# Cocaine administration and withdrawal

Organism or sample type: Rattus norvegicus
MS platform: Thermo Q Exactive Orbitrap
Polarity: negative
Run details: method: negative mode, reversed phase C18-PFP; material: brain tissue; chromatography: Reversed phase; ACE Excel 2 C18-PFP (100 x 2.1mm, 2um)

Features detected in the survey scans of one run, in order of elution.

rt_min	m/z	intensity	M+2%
5.26	185.0	1.4e4	-
5.26	760.8	1.2e4	-
5.26	230.2	1.0e4	-
5.26	566.7	9.4e3	-
5.26	796.5	9.3e3	-
5.26	730.9	9.1e3	-
5.26	992.0	8.5e3	-
5.26	608.7	8.2e3	-
5.26	612.9	8.0e3	-
5.26	908.4	7.7e3	-
5.26	745.2	7.2e3	-
5.26	368.3	6.9e3	-
5.26	453.2	6.0e3	-
5.26	432.5	5.8e3	-
5.26	970.7	5.6e3	-
5.26	746.3	5.6e3	-
5.27	359.3	2.9e4	-
5.27	873.6	2.6e4	-
5.27	321.1	2.4e4	-
5.27	914.6	1.9e4	-
5.27	950.8	1.9e4	-
5.27	871.3	1.4e4	-
5.27	549.7	9.6e3	-
5.27	693.2	8.3e3	-
5.27	811.6	7.9e3	-
5.27	667.5	7.1e3	-
5.27	846.5	5.8e3	-
5.27	958.7	2.0e4	-
5.27	957.6	1.3e4	-
5.27	670.6	1.3e4	-
5.27	883.3	1.0e4	-
5.27	860.2	9.8e3	-
5.27	712.4	8.7e3	-
5.27	641.6	8.6e3	-
5.27	855.8	8.4e3	-
5.27	492.5	8.1e3	-
5.27	379.4	6.3e3	-
5.27	750.1	5.9e3	-
5.27	869.4	5.8e3	-
5.28	354.3	3.6e4	-
5.28	645.5	2.6e4	-
5.28	383.1	2.6e4	-
5.28	836.4	2.0e4	-
5.28	850.5	2.0e4	-
5.28	373.2	1.8e4	-
5.28	959.3	1.7e4	-
5.28	927.4	1.2e4	-
5.28	363.3	1.1e4	-
5.28	945.9	1.0e4	-
5.28	853.0	9.7e3	-
5.28	500.5	9.4e3	-
5.28	700.0	9.2e3	-
5.28	796.2	8.8e3	-
5.28	489.4	7.6e3	-
5.28	411.3	6.9e3	-
5.28	485.2	6.4e3	-
5.28	269.2	3.7e4	-
5.28	951.3	3.1e4	-
5.28	543.4	2.4e4	-
5.28	878.2	2.2e4	-
5.28	728.7	1.9e4	-
5.28	915.9	1.8e4	-
5.28	502.9	1.8e4	-
5.28	309.3	1.7e4	-
5.28	962.1	1.4e4	-
5.28	631.4	1.1e4	-
5.28	714.5	1.1e4	-
5.28	722.7	8.4e3	-
5.28	583.3	7.4e3	-
5.28	715.2	6.0e3	-
5.28	387.1	5.9e3	-
5.29	372.7	3.8e4	-
5.29	421.4	3.4e4	-
5.29	904.4	3.0e4	-
5.29	639.2	2.6e4	-
5.29	899.9	2.0e4	-
5.29	676.5	1.8e4	-
5.29	723.0	1.6e4	-
5.29	717.5	1.2e4	-
5.29	512.2	1.1e4	-
5.29	219.3	1.0e4	-
5.29	449.5	9.8e3	-
5.29	856.9	8.0e3	-
5.29	348.4	6.5e3	-
5.29	726.7	6.2e3	-
5.30	470.1	3.6e4	-
5.30	886.7	2.7e4	-
5.30	658.4	2.5e4	-
5.30	450.4	1.4e4	-
5.30	622.8	1.2e4	-
5.30	960.2	8.6e3	-
5.30	486.2	7.2e3	-
5.30	919.3	6.7e3	-
5.30	353.2	3.4e4	-
5.30	615.2	2.0e4	-
5.30	482.1	1.7e4	-
5.30	257.3	1.7e4	-
5.30	455.5	1.6e4	-
5.30	636.8	1.5e4	-
5.30	837.6	1.2e4	-
